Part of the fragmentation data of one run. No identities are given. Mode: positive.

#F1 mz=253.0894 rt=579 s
59.0635	48
116.9688	79
134.9794	7
195.0369	100
253.0915	11

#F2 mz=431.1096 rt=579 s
116.9682	19
195.0362	82
237.0837	100
431.1125	10

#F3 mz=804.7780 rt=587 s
505.4214	26
507.4394	100
519.4357	39
522.5212	21
533.4539	39
545.4529	45
559.4712	25
561.4860	37
587.5044	35
601.5117	26

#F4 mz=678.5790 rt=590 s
293.2118	4
369.3499	100
661.5478	19
661.6535	4

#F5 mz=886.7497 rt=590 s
575.5005	100
577.5150	58
613.4810	7
869.7181	31
886.7442	90

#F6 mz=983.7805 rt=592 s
59.0618	3
429.3707	2
445.3670	2
789.6326	1
898.6909	9
923.6662	10
924.6707	1
925.7114	2
939.6110	1
983.7746	100

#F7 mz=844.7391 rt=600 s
545.4540	48
547.4680	100
549.4849	52
571.4689	46
573.4834	71
599.4987	89
601.5140	27
809.6988	20
827.7060	76
844.7314	62

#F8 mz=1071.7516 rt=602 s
116.9683	4
195.0362	86
876.7040	7
877.7119	38
1071.7423	100

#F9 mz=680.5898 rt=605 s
295.2303	5
369.3521	100
495.2709	5
551.3284	5
607.3874	8
663.4487	20
663.5706	20
680.5985	7

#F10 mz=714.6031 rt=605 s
367.3380	20
369.3522	100
385.3455	17
714.6043	47

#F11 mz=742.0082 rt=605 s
577.8514	29
659.9263	12
742.0027	100

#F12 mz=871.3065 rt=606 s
573.4849	95
574.4887	52
575.4998	100
576.5048	52
597.4851	86
598.4894	49
599.5018	34
600.5051	22
853.7250	38
854.7277	47

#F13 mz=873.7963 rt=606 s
574.4886	47
575.4955	84
576.5009	100
577.5088	73
578.5109	56
598.4899	31
599.4932	66
600.4988	68
601.5073	23
856.7341	99

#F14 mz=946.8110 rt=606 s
195.0365	22
599.4990	90
601.5146	23
623.4958	39
625.5151	100
647.4978	30
649.5136	73
651.5278	43
673.5106	18
929.7525	86

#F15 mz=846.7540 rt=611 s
263.2371	14
547.4661	86
549.4818	100
573.4815	90
575.4966	90
601.5128	83
603.5280	13
811.7133	10
829.7225	46
846.7451	54

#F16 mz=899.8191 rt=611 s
575.4987	17
576.5051	60
577.5075	100
578.5107	65
600.4985	29
601.5032	38
602.5114	31
625.5042	35
626.5107	31
882.7507	81

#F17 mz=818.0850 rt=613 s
252.2675	12
509.4581	12
518.5250	100
521.4687	10
523.4802	10
544.5259	18
545.4474	13
573.4825	7
800.7764	25
800.8019	13

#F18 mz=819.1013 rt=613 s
518.5391	32
519.4401	25
519.5374	100
521.4478	45
534.5348	19
545.4501	50
547.4788	27
573.4904	27
577.5081	20
801.8051	33

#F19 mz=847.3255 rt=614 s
547.4709	56
548.4747	32
549.4851	100
550.4885	55
573.4855	87
574.4897	53
575.5004	77
576.5046	45
601.5174	51
602.5217	34

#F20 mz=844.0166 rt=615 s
521.4562	48
523.4627	65
535.4678	64
544.5405	66
547.4681	49
549.4907	100
563.4836	36
563.5059	57
597.4796	35
826.7649	49

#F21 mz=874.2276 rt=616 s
574.4901	35
575.4998	72
576.5029	100
577.5106	27
578.5198	20
599.5012	49
600.5037	88
601.5128	23
602.5199	23
856.7426	41

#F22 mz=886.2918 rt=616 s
564.5052	16
574.4961	8
575.5006	15
576.5029	22
581.8298	72
599.5085	13
600.5054	20
613.8884	30
867.8334	31
886.2872	100

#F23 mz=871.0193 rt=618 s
523.4698	23
549.4858	32
551.4995	27
571.4713	22
573.4856	100
575.5045	92
597.4855	94
599.5070	42
603.5352	28
853.7295	66

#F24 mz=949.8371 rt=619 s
601.5170	61
602.5193	100
626.5199	30
627.5318	28
628.5348	47
650.5219	55
651.5311	27
652.5376	48
676.5378	36
932.7773	99

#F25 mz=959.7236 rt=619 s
877.7234	100
959.7217	31

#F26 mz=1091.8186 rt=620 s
195.0349	18
237.0833	100
1074.7213	5

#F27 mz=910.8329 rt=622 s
563.5011	38
565.5160	21
589.5164	100
591.5297	27
613.5178	21
623.5012	33
630.6172	22
828.7072	47
892.8405	58
893.7512	49

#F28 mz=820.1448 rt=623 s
520.5500	39
521.4442	26
523.4663	61
547.4755	100
547.5072	13
549.4828	44
575.4771	15
575.5065	21
802.7720	17
802.8351	16

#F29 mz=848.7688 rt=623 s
265.2530	8
549.4828	97
551.0219	9
551.4988	48
575.4981	100
577.0731	9
577.5126	78
603.5295	60
831.7392	23
848.7614	44

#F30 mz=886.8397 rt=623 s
563.5009	7
575.4992	7
587.5026	57
589.5167	100
591.5330	19
599.5018	60
601.5174	49
613.5171	12
868.8416	10
869.7568	39

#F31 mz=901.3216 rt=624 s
577.5149	35
578.5224	87
579.5254	100
580.5282	23
600.5064	21
601.5103	37
626.5202	25
627.5244	41
883.7669	26
884.7705	19

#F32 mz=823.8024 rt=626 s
523.4701	35
524.4741	59
549.4866	52
550.4899	100
551.5005	16
552.5046	31
577.5170	22
578.5214	53

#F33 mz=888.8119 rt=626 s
575.4935	67
577.5095	67
589.5102	33
590.5217	39
591.5287	43
600.5045	21
601.5082	100
603.5240	60
870.8459	64
871.7657	29

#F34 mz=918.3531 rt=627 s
611.9014	4
612.8846	24
613.8882	100
614.8970	24
918.3457	70

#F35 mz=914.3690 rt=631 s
592.5374	6
608.8597	9
609.8651	90
610.8719	100
611.8774	73
612.8841	44
613.8883	18
895.8627	8
896.8702	4

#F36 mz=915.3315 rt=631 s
609.8634	5
610.8710	45
611.8773	49
612.8829	30
613.8883	11
915.3292	100

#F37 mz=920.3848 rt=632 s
613.8885	33
614.8931	84
615.8968	100
616.8978	5

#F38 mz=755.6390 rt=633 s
59.0627	36
184.0718	3
387.1307	2
496.4481	9
755.6309	100

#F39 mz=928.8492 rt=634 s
578.5214	49
579.5245	43
604.5358	28
627.5284	29
628.5379	57
629.5403	68
631.5571	28
654.5505	38
655.5544	51
911.7951	100

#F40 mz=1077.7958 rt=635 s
116.9677	4
195.0360	90
882.7368	6
883.7701	35
1077.7919	100

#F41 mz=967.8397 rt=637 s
59.0635	6
882.7532	34
885.7701	1
931.7836	6
950.8640	3
967.8344	100

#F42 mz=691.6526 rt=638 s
161.1326	4
369.3509	85
370.3545	100

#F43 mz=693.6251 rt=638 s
369.3510	31
370.3545	96
371.3594	100
372.3600	48
693.6216	53

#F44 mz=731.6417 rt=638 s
59.0638	40
133.0844	2
184.0733	19
371.3494	4
731.6309	100

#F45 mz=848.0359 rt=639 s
548.4708	52
549.4769	68
550.4924	100
573.4826	81
574.4768	57
574.5050	66
575.5057	51
575.5227	40
576.4880	50
830.8438	34

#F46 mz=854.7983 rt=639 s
551.5021	2
552.5068	6
553.5062	14
554.5112	16
555.5156	9
578.5195	7
579.5229	19
580.5269	30
581.5287	19
854.7939	100

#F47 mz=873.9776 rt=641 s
574.4879	21
574.5889	22
575.4994	62
576.5049	100
577.5201	15
599.4996	31
600.5042	73
601.5214	14
602.5193	17
856.7426	47

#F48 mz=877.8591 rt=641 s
575.5005	27
576.5035	42
577.5131	83
578.5163	100
579.5306	26
580.5321	35
603.5290	70
604.5328	92
606.5463	9
860.7749	19

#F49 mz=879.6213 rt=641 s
577.5135	26
578.5188	68
579.5231	100
580.5269	75
581.5363	12
582.5380	9
603.5291	9
604.5350	38
605.5393	69
606.5432	57

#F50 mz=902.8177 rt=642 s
265.2523	6
575.5013	14
577.5165	20
601.5145	65
603.5290	100
605.5438	59
629.5471	32
885.7864	31
899.9177	6
902.8082	71

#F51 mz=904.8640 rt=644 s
601.5175	13
602.5223	44
603.5286	70
604.5380	84
605.5413	100
606.5531	38
607.5569	44
630.5533	8
631.5565	15
887.7953	19

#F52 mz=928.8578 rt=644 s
577.5159	9
601.5172	31
603.5337	32
605.5491	44
627.5345	57
629.5494	100
631.5642	42
655.5640	17
893.7951	6
911.8013	38

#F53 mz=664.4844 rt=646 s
195.0450	5
369.3519	100
496.2633	6
552.3313	8
608.3897	4
629.5535	5
664.4808	10

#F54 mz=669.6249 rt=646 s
369.3514	24
370.3558	83
371.3596	100
372.3630	47
669.6253	56

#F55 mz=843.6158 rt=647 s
116.9690	4
195.0363	100
843.6172	20

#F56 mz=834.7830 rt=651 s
535.4998	14
537.5240	59
561.5208	93
563.5394	14
575.5103	12
577.5226	6
589.5771	6
774.5712	13
817.7507	9
834.7764	100

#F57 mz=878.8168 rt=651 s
551.5014	14
577.5138	100
579.0912	7
579.5286	91
605.5442	97
607.1603	8
607.5485	7
861.7880	10
875.9992	7
878.8083	55

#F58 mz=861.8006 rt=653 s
563.5313	8
564.5399	18
566.5602	9
577.5141	16
579.5357	18
587.5344	7
588.5380	16
605.5469	17
844.7774	9
861.7902	100

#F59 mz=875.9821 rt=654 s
575.5026	50
576.5057	90
577.5159	52
578.5220	81
601.5173	48
602.5222	100
602.6223	5
603.5341	10
604.5368	9
858.7606	20

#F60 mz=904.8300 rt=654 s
575.5020	12
577.5157	33
603.5292	88
605.5443	100
607.1597	9
607.5588	32
631.5618	40
887.8029	18
901.9290	7
904.8237	62

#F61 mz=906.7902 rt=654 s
577.5162	34
603.5331	29
604.5359	74
605.5409	95
606.5504	93
607.5548	100
608.5693	13
609.5707	15
632.5675	15
633.5762	39

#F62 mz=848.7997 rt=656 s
415.3554	5
549.4883	48
551.4999	43
575.5045	100
577.5165	30
603.5318	9
831.7250	27

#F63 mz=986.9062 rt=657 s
100.1145	4
579.5361	1
602.5145	1
604.5421	1
686.6194	1
923.5710	1
969.7854	1
969.8073	2
969.8755	3
986.8983	100

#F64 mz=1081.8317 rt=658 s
116.9695	4
195.0361	60
369.3541	15
370.3543	15
430.4301	3
1081.8356	100

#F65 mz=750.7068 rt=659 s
83.0839	4
100.1127	44
133.1076	2
321.2151	3
369.3449	8
370.3557	13
381.2392	3
733.5109	2
750.7123	100

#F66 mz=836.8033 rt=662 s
537.5218	55
551.5048	5
563.5372	100
565.5572	8
577.5177	15
591.5619	6
819.7783	15
836.7949	74

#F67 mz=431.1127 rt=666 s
116.9682	17
195.0360	73
237.0830	100
431.1109	8

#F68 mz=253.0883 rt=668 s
59.0638	41
116.9691	73
134.9785	6
195.0372	100
253.0917	11

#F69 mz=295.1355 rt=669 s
116.9689	57
134.9787	6
195.0366	97
237.0835	100
295.1362	4

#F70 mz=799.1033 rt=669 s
217.0189	59
411.0472	100
605.0731	35
799.1024	19

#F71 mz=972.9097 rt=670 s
575.5058	10
577.5157	5
601.5167	20
603.5319	40
659.5938	10
672.6115	4
673.6044	100
675.6252	26
699.6262	11
955.8560	10

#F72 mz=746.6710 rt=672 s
369.3509	100
746.6771	39

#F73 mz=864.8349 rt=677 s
563.5350	19
565.5519	84
577.5143	24
579.5311	4
591.5684	100
593.5812	6
605.5471	5
619.6027	4
847.8075	18
864.8304	80

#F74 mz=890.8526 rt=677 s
575.5032	8
589.5540	16
591.5674	87
593.5836	42
603.5327	15
617.5821	53
619.5984	9
645.6152	8
873.8243	13
890.8423	100

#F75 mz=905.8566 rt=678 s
59.0631	5
577.5260	6
578.5237	11
603.5301	26
604.5366	52
605.5468	54
606.5530	100
631.5695	8
632.5729	14

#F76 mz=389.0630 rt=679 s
116.9687	31
195.0368	100
371.0558	19
389.0643	6

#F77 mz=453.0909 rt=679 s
217.0188	34
259.0656	100
453.0973	24

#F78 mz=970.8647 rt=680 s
575.5005	5
577.5352	2
603.5373	15
671.6002	24
673.5964	4
673.6269	5
673.6519	3
697.6102	6
953.8870	6
970.8762	100

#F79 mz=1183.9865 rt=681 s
429.3725	86
430.3812	4
445.3676	32
1183.9927	100

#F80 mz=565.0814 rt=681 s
195.0358	25
310.9968	5
329.0078	12
371.0548	100
565.0814	9

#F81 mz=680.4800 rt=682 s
439.2021	5
495.2634	21
551.3244	26
607.3887	29
663.4482	100
680.4776	13

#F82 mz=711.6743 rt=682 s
59.0628	41
196.0350	5
439.2055	10
495.2726	16
711.6761	100

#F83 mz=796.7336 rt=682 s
184.0718	10
523.4709	67
537.4781	13
537.5087	14
551.4985	27
551.5334	9
565.5169	10
779.7454	14
779.7687	7
796.7418	100

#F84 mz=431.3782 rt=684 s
116.9693	22
195.0369	76
237.0845	100
431.3786	53

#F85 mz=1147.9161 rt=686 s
468.3541	8
615.4747	1
631.4691	7
685.5491	2
701.5425	8
703.5594	11
953.8539	2
979.8062	22
1076.8394	1
1147.9203	100

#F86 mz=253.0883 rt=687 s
59.0633	43
116.9688	77
134.9789	6
195.0370	100
253.0900	12

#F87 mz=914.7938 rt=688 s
165.0918	11
429.3729	8
486.4301	23
914.7973	100

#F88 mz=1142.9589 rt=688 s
429.3733	100
445.3692	38
1125.9423	13

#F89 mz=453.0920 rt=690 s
217.0186	33
259.0655	100
453.0893	31

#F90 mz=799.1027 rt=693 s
217.0180	57
411.0465	100
605.0720	32
799.1030	19

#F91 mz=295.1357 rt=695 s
116.9685	56
134.9782	7
195.0359	100
237.0831	96
295.1372	4

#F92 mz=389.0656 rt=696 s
116.9685	29
134.9794	4
195.0364	100
371.0540	21
389.0652	8

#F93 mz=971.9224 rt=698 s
600.5020	13
671.6292	25
672.6302	79
673.6227	8
673.6542	40
674.6535	100
689.6281	9
698.6161	10
698.6501	10
954.8926	47

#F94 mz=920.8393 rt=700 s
369.3517	9
623.5748	100
647.5790	11
920.8390	92

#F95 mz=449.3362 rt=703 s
59.0629	61
195.0342	28
196.0413	6
239.0020	8
254.9731	8
361.0324	6
387.0854	11
388.9827	9
432.3371	5
449.3419	100

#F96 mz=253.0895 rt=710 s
59.0633	42
116.9687	77
134.9789	7
195.0363	100
253.0894	11

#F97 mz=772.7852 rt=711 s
184.0720	11
279.2330	4
475.5212	48
492.5526	7
531.5148	4
571.6210	6
755.7614	90
772.7880	100

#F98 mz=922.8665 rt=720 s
369.3535	18
537.4858	6
577.5143	8
623.5754	100
649.5901	55
651.6034	6
837.6763	6
905.7382	5
905.7944	5

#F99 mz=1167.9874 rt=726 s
429.3722	99
445.3672	45
503.4196	6
1167.9972	100

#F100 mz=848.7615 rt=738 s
549.4858	22
551.4995	14
575.5018	40
577.5170	16
603.5334	5
848.7656	100

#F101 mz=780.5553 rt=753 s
184.0742	2
509.4557	2
521.4498	2
575.4990	2
597.4833	9
721.4763	13
744.4531	2
745.6205	6
763.6330	1
780.5499	100

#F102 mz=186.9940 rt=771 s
85.9468	5
104.9930	100
127.9570	23
145.9653	4
169.9664	32
186.9958	31

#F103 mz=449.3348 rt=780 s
59.0628	74
195.0363	20
197.0391	6
238.9982	6
254.9848	6
293.0033	6
361.0358	8
368.3378	7
387.0868	9
449.3414	100

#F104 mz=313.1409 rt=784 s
91.0554	85
105.0293	16
149.0236	100
187.0316	9
205.0880	24
226.9875	8
269.0350	23
295.0855	10
296.1930	7
313.1417	36

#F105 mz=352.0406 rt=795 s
59.0625	5
146.8738	17
148.8893	26
195.0358	5
232.9826	100
250.9937	15
292.0182	7
293.0056	71
311.0162	10
352.0414	12

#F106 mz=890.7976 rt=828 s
59.0632	3
591.5327	12
603.5131	1
603.5513	1
617.5524	5
619.5742	1
805.5582	5
808.5726	10
855.7497	3
890.8011	100

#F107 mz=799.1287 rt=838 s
217.0177	60
411.0455	100
587.0589	5
605.0734	30

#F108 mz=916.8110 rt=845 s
59.0625	6
195.0396	1
309.2872	2
617.5120	2
722.4706	3
722.5245	2
821.4591	4
821.4856	1
839.4631	1
916.8096	100

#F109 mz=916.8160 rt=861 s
59.0633	5
601.4990	1
722.4860	4
722.5328	2
821.4671	4
851.5090	2
856.5137	2
881.5836	3
899.5425	3
916.8126	100

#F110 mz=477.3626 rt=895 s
59.0632	33
195.0345	24
217.0150	23
314.9864	20
356.9982	16
372.9478	26
416.9731	16
417.0513	69
460.2768	13
477.3687	100

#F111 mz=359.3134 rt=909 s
217.0187	52
227.0581	7
238.9994	68
254.9714	7
256.9634	13
257.9685	18
298.9540	25
299.0114	53
341.3041	23
342.0965	100

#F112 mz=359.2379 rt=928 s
196.9420	2
217.0200	9
239.0009	15
256.9645	3
257.9670	3
298.9531	7
299.0135	13
341.3068	6
342.0976	18
359.2414	100

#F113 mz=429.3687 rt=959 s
116.9693	14
165.0917	9
195.0353	49
235.0692	10
308.9709	9
329.0101	14
368.9788	8
371.0545	100
383.3301	46
429.3748	19

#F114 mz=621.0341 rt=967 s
217.0184	10
232.9873	23
324.9084	16
427.0128	89
516.9198	9
526.9030	9
560.9282	29
560.9979	9
603.0262	47
621.0414	100

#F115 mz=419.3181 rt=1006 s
71.0872	13
149.0234	68
195.0356	22
256.9989	13
275.1628	13
299.0111	18
314.9843	100
358.9529	17
384.3199	12
419.3175	91

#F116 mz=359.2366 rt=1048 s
217.0176	10
238.9995	14
240.9884	3
256.9648	5
257.9709	6
298.9533	8
299.0110	15
341.3060	4
342.0998	19
359.2409	100

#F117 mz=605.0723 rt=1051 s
217.0175	100
411.0461	83
605.0723	11

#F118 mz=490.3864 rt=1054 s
100.1134	49
116.9679	13
195.0381	51
196.0388	23
237.0824	74
238.0865	82
296.1416	14
342.0227	10
455.3488	10
490.3879	100

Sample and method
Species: Homo sapiens
Material: fasted plasma
Method: positive mode QTOF
Clinical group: healthy control
Dataset: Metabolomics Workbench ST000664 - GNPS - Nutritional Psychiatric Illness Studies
